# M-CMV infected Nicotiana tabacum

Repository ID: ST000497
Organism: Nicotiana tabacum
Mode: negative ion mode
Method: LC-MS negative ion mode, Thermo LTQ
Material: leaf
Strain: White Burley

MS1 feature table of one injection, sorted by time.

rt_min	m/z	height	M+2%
0.74	519.2	1.3e3	-
0.74	329.9	1.2e3	-
0.74	614.9	1.2e3	-
0.74	577.0	1.2e3	-
0.74	293.9	1.0e3	-
0.74	329.1	9.5e2	-
0.74	523.6	9.4e2	-
0.74	585.0	9.1e2	-
0.74	579.0	8.8e2	-
0.74	658.0	7.6e2	-
0.74	430.9	7.4e2	-
0.75	461.1	3.5e3	-
0.75	177.0	3.1e3	-
0.75	282.6	2.5e3	-
0.75	591.1	2.3e3	-
0.75	323.0	2.3e3	-
0.75	552.9	1.7e3	-
0.75	434.5	1.2e3	-
0.75	495.9	1.2e3	-
0.75	484.2	9.6e2	-
0.75	512.6	9.6e2	-
0.75	572.0	8.5e2	-
0.75	546.7	7.2e2	-
0.75	595.8	6.4e2	-
0.76	316.1	2.7e3	-
0.76	334.8	2.6e3	-
0.76	391.2	2.2e3	-
0.76	352.2	2.1e3	-
0.76	296.3	1.7e3	-
0.76	478.1	1.6e3	-
0.76	390.3	1.4e3	-
0.76	492.2	1.3e3	-
0.76	504.9	6.7e2	-
0.76	556.1	6.6e2	-
0.76	551.5	5.3e2	-
0.77	240.1	2.0e3	-
0.77	291.1	2.0e3	-
0.77	80.4	1.2e3	-
0.77	338.1	1.2e3	-
0.77	590.7	8.0e2	-
0.78	178.4	3.7e3	-
0.78	360.2	2.7e3	-
0.78	525.0	5.6e2	-
0.78	236.0	1.5e3	-
0.78	502.3	6.4e2	-
0.79	362.0	2.1e3	-
0.80	86.3	2.3e3	-
0.80	204.1	1.6e3	-
0.81	156.4	1.2e3	-
0.81	455.0	5.2e2	-
0.82	422.9	2.8e3	-
0.82	404.1	2.2e3	-
0.82	364.1	1.1e3	-
0.82	365.1	8.4e2	-
0.82	388.1	6.1e2	-
0.83	236.7	4.2e3	-
0.83	206.8	2.0e3	-
0.85	299.4	4.9e2	-
0.86	190.3	8.5e2	-
0.87	310.1	1.2e3	-
0.87	314.3	6.5e2	-
0.87	332.4	6.2e2	-
0.87	299.0	5.9e2	-
0.88	310.8	2.6e3	-
0.88	309.1	1.5e3	-
0.89	372.5	5.1e2	-
0.91	301.5	5.6e2	-
0.93	503.2	1.0e3	18
0.93	200.2	8.3e2	-
0.94	156.2	8.2e2	-
0.97	382.2	5.9e2	-
0.99	222.1	2.9e3	-
0.99	160.3	7.5e2	-
1.00	262.9	9.5e2	-
1.00	266.8	5.9e2	-
1.01	327.1	1.8e3	-
1.01	323.0	8.0e2	-
1.02	243.0	1.4e3	-
1.02	395.1	1.2e3	-
1.02	296.7	8.4e2	-
1.02	280.5	5.0e2	-
1.04	393.2	5.7e2	-
1.05	342.2	6.1e2	-
1.05	172.1	2.6e3	-
1.05	271.2	7.1e2	-
1.07	196.8	4.4e3	-
1.07	302.9	3.4e3	-
1.07	359.2	3.3e3	15
1.07	417.1	2.5e3	-
1.07	493.3	2.4e3	-
1.07	249.1	2.3e3	-
1.07	477.3	2.2e3	-
1.07	338.2	2.1e3	11
1.07	235.0	1.8e3	-
1.07	401.1	1.5e3	-
1.07	551.2	1.5e3	-
1.07	267.0	1.3e3	-
1.07	326.4	1.1e3	-
1.07	567.2	9.2e2	-
1.07	371.2	8.7e2	-
1.07	535.2	8.5e2	-
1.07	459.1	8.2e2	-
1.07	314.7	7.9e2	-
1.07	337.2	6.9e2	-
1.07	325.2	6.6e2	-
1.07	685.2	6.4e2	-
1.07	553.2	6.2e2	-
1.07	248.1	5.7e2	-
1.07	302.3	5.6e2	-
1.07	461.1	5.0e2	-
1.08	404.1	1.7e3	-
1.08	268.1	1.4e3	-
1.08	308.1	1.0e3	-
1.08	202.0	9.9e2	-
1.08	312.0	9.8e2	-
1.08	397.1	7.6e2	-
1.08	282.5	7.0e2	-
1.08	326.2	6.0e2	-
1.08	334.9	5.5e2	-
1.08	330.9	5.2e2	-
1.08	669.2	4.9e2	-
1.09	148.2	2.8e3	-
1.09	368.5	8.5e2	-
1.09	206.2	6.6e2	-
1.10	313.9	5.1e2	-
1.10	373.1	1.4e3	-
1.10	419.1	6.2e2	-
1.10	437.2	5.1e2	-
1.11	279.2	2.5e3	-
1.11	297.1	1.5e3	-
1.11	433.1	5.4e2	-
1.12	247.0	1.2e3	-
1.16	404.1	3.0e3	-
1.16	330.1	1.9e3	-
1.16	267.1	1.9e3	-
1.16	313.1	1.1e3	-
1.16	346.1	8.6e2	-
1.16	216.2	6.0e2	-
1.17	203.0	4.3e3	-
1.17	295.1	1.5e3	-
1.17	302.0	1.3e3	-
1.17	188.1	1.1e3	-
1.17	331.0	9.2e2	-
1.17	303.0	7.7e2	-
1.17	437.2	6.5e2	-
1.17	259.0	6.4e2	-
1.17	280.1	6.2e2	-
1.17	258.1	5.5e2	-
1.18	358.2	2.5e3	-
1.18	281.1	1.8e3	-
1.18	317.3	9.6e2	-
1.18	372.1	8.6e2	-
1.18	341.1	7.5e2	-
1.18	294.4	6.0e2	-
1.18	278.1	6.0e2	-
1.19	170.1	4.2e3	-
1.19	150.1	2.6e3	-
1.19	254.6	1.7e3	-
1.21	226.0	2.1e3	-
1.21	329.4	1.3e3	-
1.21	286.0	8.2e2	-
1.25	610.2	2.2e3	-
1.25	304.8	1.0e3	-
1.26	242.0	4.1e3	-
1.26	288.0	5.1e2	-
1.27	433.2	8.1e2	-
1.27	282.2	5.8e2	-
1.27	459.0	1.8e3	-
1.27	216.2	5.6e2	-
1.27	343.1	4.9e2	-
1.28	360.2	5.9e2	-
1.29	217.0	2.1e3	-
1.29	208.0	1.0e3	-
1.29	252.6	5.5e2	-
1.30	96.1	1.2e3	-
1.30	265.1	5.0e2	-
1.31	90.2	3.3e3	-
1.32	352.9	7.8e2	-
1.33	361.1	2.0e3	-
1.33	142.1	1.9e3	-
1.33	285.2	1.6e3	-
1.33	353.2	7.3e2	-
1.33	649.1	5.4e2	-
1.33	344.2	5.3e2	-
1.33	341.2	5.2e2	-
1.33	500.3	2.9e3	-
1.33	611.2	2.7e3	-
1.33	305.0	1.6e3	-
1.34	132.2	2.1e3	-
1.34	278.5	9.3e2	-
1.35	261.0	1.0e3	-
1.35	311.2	8.2e2	-
1.35	470.1	5.5e2	-
1.36	234.1	2.1e3	-
1.36	254.4	1.9e3	-
1.36	405.1	1.2e3	-
1.36	291.2	1.1e3	-
1.37	289.1	3.3e3	-
1.37	316.1	2.7e3	-
1.37	342.6	2.6e3	-
